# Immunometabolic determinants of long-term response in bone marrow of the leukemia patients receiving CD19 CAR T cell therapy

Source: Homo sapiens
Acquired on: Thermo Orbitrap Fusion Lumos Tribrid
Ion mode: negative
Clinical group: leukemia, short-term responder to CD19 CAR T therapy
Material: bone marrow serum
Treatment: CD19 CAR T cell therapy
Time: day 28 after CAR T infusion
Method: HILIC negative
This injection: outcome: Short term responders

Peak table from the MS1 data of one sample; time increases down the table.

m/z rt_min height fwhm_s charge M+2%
598.2526 2.55 7.1e4 9 - -
179.8443 2.56 8.2e5 10 1 99
308.9916 2.56 6.5e5 10 1 -
306.9936 2.56 6.4e5 11 - -
182.8249 2.56 4.9e5 7 - -
184.8229 2.56 2.3e5 7 - -
160.8430 2.56 2.3e5 9 - -
574.2522 2.56 2.0e5 10 1 -
220.7668 2.56 1.8e5 24 - -
162.8410 2.56 1.2e5 7 - -
216.9481 2.56 8.9e4 6 - -
602.2846 2.56 8.4e4 9 - -
177.8696 2.56 8.4e4 7 - -
222.7648 2.57 4.2e5 24 - -
195.1027 2.57 3.6e5 22 - -
224.7628 2.57 3.0e5 22 - -
272.9438 2.57 1.4e5 14 - -
216.8537 2.57 1.1e5 9 - -
160.9220 2.57 1.0e5 11 - -
243.9649 2.57 9.3e4 14 - -
245.7635 2.57 9.2e4 11 - -
194.9059 2.58 3.1e5 3 - -
276.9657 2.58 6.8e4 5 - -
321.0029 2.58 6.7e4 12 - -
257.9698 2.59 8.9e4 14 - -
243.7655 2.60 1.8e5 11 - -
270.9459 2.60 1.3e5 14 - -
169.8496 2.61 4.0e5 25 - -
273.9755 2.61 4.0e5 14 - -
167.8515 2.61 2.8e5 26 - -
241.7677 2.61 9.4e4 11 - -
162.9199 2.61 8.5e4 11 - -
226.7610 2.61 8.1e4 19 - -
303.6812 2.61 6.9e4 15 - -
271.9776 2.65 4.5e5 14 - -
203.1037 2.65 6.9e4 13 - -
181.0506 2.66 1.4e5 14 - -
125.0244 2.67 8.9e4 13 - -
239.0786 2.68 1.1e5 11 - -
261.0074 2.69 4.2e5 14 1 -
116.9335 2.69 1.3e5 30 - -
137.0356 2.70 1.4e5 25 - -
178.2971 2.70 7.5e4 13 - -
241.1446 2.71 5.6e5 16 - -
263.9498 2.71 9.3e4 13 - -
290.9688 2.71 8.1e4 10 - -
178.8152 2.73 8.4e4 9 - -
80.9651 2.74 1.2e5 96 - -
130.0509 2.74 7.0e4 30 - -
213.0171 2.75 7.7e5 17 1 36
179.0381 2.75 2.4e5 18 - -
164.0434 2.75 2.3e5 18 - -
228.0281 2.75 1.3e5 13 - -
242.1480 2.75 7.5e4 17 - -
151.9482 2.76 1.7e5 61 - -
255.0473 2.76 8.7e4 11 - -
335.2230 2.76 6.9e4 13 - -
137.0949 2.77 2.1e5 22 - -
163.0401 2.77 2.0e5 22 - -
195.0874 2.80 2.5e5 14 - -
345.9999 2.80 8.8e4 30 - -
355.0720 2.81 2.1e5 32 1 -
114.0277 2.81 1.7e5 35 - -
113.0278 2.81 8.0e4 34 - -
201.1132 2.82 5.9e5 14 1 -
135.0662 2.82 4.5e5 14 - -
180.0302 2.82 2.1e5 34 - -
309.1193 2.82 2.0e5 25 - -
285.9789 2.82 1.1e5 23 - -
177.0405 2.84 1.1e6 35 1 -
149.0455 2.84 8.4e5 35 1 -
300.0306 2.84 8.1e4 32 - -
461.3124 2.84 7.2e4 30 - -
187.0976 2.85 1.4e5 32 - -
140.0101 2.85 1.2e5 13 - -
143.0350 2.91 2.8e5 16 - -
267.0721 2.91 1.2e5 28 - -
352.2131 2.96 2.2e5 94 - -
197.0680 2.96 9.3e4 28 - -
311.9944 2.96 7.2e4 15 - -
287.9841 2.98 6.9e4 6 - -
245.1395 3.00 7.2e4 57 - -
107.0502 3.01 1.7e5 17 - -
151.0401 3.02 9.2e5 59 - -
235.1214 3.02 3.3e5 93 - -
152.0434 3.05 7.9e4 27 - -
306.0443 3.06 9.2e4 28 - -
195.0663 3.09 5.2e5 22 1 -
85.0658 3.09 8.1e4 16 - -
132.0747 3.10 1.7e5 33 - -
160.9372 3.10 1.4e5 3 - -
292.1918 3.10 1.1e5 90 - -
173.0091 3.10 6.7e4 43 - -
119.0502 3.13 1.4e5 22 - -
147.0452 3.14 1.7e5 21 - -
257.9837 3.15 7.6e4 55 - -
249.1860 3.15 7.0e4 78 - -
166.0590 3.17 2.0e5 24 - -
179.0381 3.17 2.0e5 21 - -
233.1547 3.18 3.3e5 177 - -
142.9986 3.18 6.9e4 29 - -
223.0284 3.19 2.4e5 149 - -
140.0465 3.19 1.3e5 14 - -
160.9374 3.27 1.6e5 8 - -
415.1151 3.28 1.5e5 28 1 -
215.1288 3.30 8.8e4 113 - -
473.3488 3.34 9.7e4 20 - -
226.1449 3.34 7.1e4 72 - -
269.9837 3.35 1.1e5 27 - -
279.0722 3.35 7.5e4 37 - -
145.0142 3.39 2.5e5 32 - -
227.1289 3.39 1.7e5 35 - -
243.0641 3.40 2.4e5 12 - -
138.0560 3.40 2.1e5 17 - -
147.9465 3.40 1.8e5 76 - -
145.0506 3.40 1.4e5 53 - -
790.5610 3.40 1.2e5 10 1 -
300.0396 3.40 9.4e4 17 - -
178.2968 3.40 7.8e4 7 - -
294.0557 3.40 7.1e4 34 - -
269.1132 3.41 1.1e5 13 - -
317.0992 3.41 1.0e5 13 - -
102.0277 3.41 1.0e5 32 - -
202.9576 3.42 7.7e4 96 - -
149.9447 3.43 8.8e4 76 - -
207.0874 3.43 1.0e6 14 1 -
121.9917 3.43 1.0e5 83 - -
226.9963 3.43 1.0e5 31 - -
788.5458 3.43 6.8e4 12 - -
320.0737 3.44 1.1e5 10 - -
281.0893 3.46 1.9e5 13 - -
167.0350 3.46 1.1e5 46 - -
103.9567 3.46 9.2e4 73 - -
766.5399 3.46 8.7e4 12 - -
764.5237 3.46 6.8e4 12 - -
325.1500 3.46 6.7e4 10 - -
293.0546 3.47 1.9e5 11 - -
185.0222 3.47 9.1e4 15 - -
245.0611 3.47 8.4e4 13 - -
166.9937 3.48 8.7e4 154 - -
129.0557 3.50 5.9e5 108 - -
288.0185 3.51 8.0e4 100 - -
762.5091 3.51 6.7e4 12 - -
87.0451 3.52 6.6e5 19 - -
362.1073 3.52 1.2e5 28 - -
498.2900 3.52 9.7e4 30 - -
172.9580 3.54 1.3e5 50 - -
89.0262 3.55 1.2e5 122 - -
738.5093 3.55 1.1e5 17 - -
201.0340 3.56 1.1e6 17 - -
125.8999 3.57 8.1e4 63 - -
341.1104 3.60 1.3e5 15 - -
102.0098 3.62 2.3e5 8 - -
93.0094 3.62 1.3e5 8 - -
135.0663 3.62 8.7e4 16 - -
202.0374 3.62 1.7e5 13 - -
161.9356 3.62 9.8e4 33 - -
263.9498 3.63 1.5e5 41 - -
263.9399 3.64 1.8e5 50 - -
186.0105 3.65 3.5e5 17 - -
407.2806 3.65 1.8e5 18 - -
290.9688 3.65 1.3e5 39 - -
132.8678 3.66 8.3e4 41 - -
432.9539 3.66 6.9e4 60 - -
93.0346 3.67 3.6e5 21 - -
134.0472 3.68 6.6e5 16 - -
258.9917 3.68 2.1e5 19 - -
168.0336 3.69 8.6e4 18 - -
124.0403 3.70 1.6e5 28 - -
160.0404 3.70 1.2e5 49 - -
225.1133 3.70 7.2e4 42 - -
356.1714 3.70 6.8e4 38 - -
160.9356 3.71 6.3e5 33 - -
740.5243 3.71 7.2e4 22 - -
301.2021 3.72 1.7e5 18 - -
89.0268 3.72 9.3e4 107 - -
246.0750 3.75 2.3e5 29 - -
239.1289 3.75 1.4e5 154 - -
742.5401 3.77 9.2e4 21 - -
365.2675 3.78 8.3e4 55 - -
313.1750 3.78 7.0e4 94 - -
290.9972 3.78 6.9e4 95 - -
123.0873 3.80 1.7e5 33 - -
194.9059 3.81 1.8e5 3 - -
204.0872 3.81 8.8e4 29 - -
199.0588 3.82 2.3e5 40 - -
189.1132 3.82 1.4e5 20 - -
297.2800 3.82 7.3e4 99 - -
612.3890 3.83 1.9e5 26 - -
375.1791 3.83 7.4e4 49 - -
285.8879 3.83 7.2e4 35 - -
640.4205 3.83 6.9e4 21 - -
290.0370 3.83 6.6e4 26 - -
212.0023 3.84 1.1e5 46 - -
300.1319 3.84 9.6e4 30 - -
177.1285 3.84 6.6e4 42 - -
209.0667 3.85 6.8e4 22 - -
129.0193 3.85 7.6e5 82 - -
215.0142 3.85 2.2e5 53 - -
133.0506 3.85 9.7e4 35 - -
